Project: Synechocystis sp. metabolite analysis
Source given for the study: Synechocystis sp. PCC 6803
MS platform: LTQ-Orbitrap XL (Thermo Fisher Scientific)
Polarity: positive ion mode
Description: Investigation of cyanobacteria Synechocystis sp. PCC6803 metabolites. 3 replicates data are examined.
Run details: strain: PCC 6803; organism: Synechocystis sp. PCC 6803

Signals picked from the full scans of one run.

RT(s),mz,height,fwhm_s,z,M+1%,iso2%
2154,609.241,5.0e4,13,-,-,-
2154,609.357,3.4e4,24,-,-,-
2156,1116.557,7.7e4,121,-,-,-
2156,309.989,5.5e4,9,-,-,-
2156,984.312,4.5e4,80,1,46,-
2156,810.850,4.0e4,43,-,-,-
2156,1095.576,4.0e4,45,-,-,-
2156,540.965,3.2e4,40,-,-,-
2161,554.599,6.6e4,12,-,-,-
2161,1283.310,6.6e4,57,-,-,-
2161,1004.946,4.6e4,47,-,-,-
2161,1291.305,3.6e4,73,-,-,-
2161,610.305,3.3e4,59,-,-,-
2163,810.378,1.4e5,53,1,56,-
2163,609.263,1.1e5,30,-,-,-
2163,310.004,6.0e4,17,-,-,-
2163,376.028,4.3e4,51,-,-,-
2163,308.008,4.3e4,47,-,-,-
2165,1116.056,2.0e5,93,-,-,-
2165,959.394,8.7e4,60,-,-,-
2165,878.441,6.7e4,20,-,-,-
2165,810.467,6.6e4,40,2,90,-
2165,307.993,6.1e4,11,-,-,-
2165,310.006,6.1e4,22,-,-,-
2165,810.355,6.0e4,33,-,-,-
2165,840.389,5.3e4,56,-,-,-
2165,1125.856,5.1e4,47,-,-,-
2165,781.904,4.5e4,9,-,-,-
2165,609.314,4.4e4,93,-,-,-
2165,939.374,4.4e4,26,-,-,-
2165,811.000,4.3e4,83,-,-,-
2165,1123.737,4.2e4,40,-,-,-
2165,810.322,4.2e4,22,2,98,-
2165,613.320,4.1e4,66,-,-,-
2165,886.886,4.1e4,40,-,-,-
2165,416.200,4.0e4,39,-,-,-
2165,809.912,4.0e4,45,-,-,-
2165,996.958,4.0e4,51,-,-,-
2165,635.296,3.4e4,85,-,-,-
2165,860.888,3.3e4,60,-,-,-
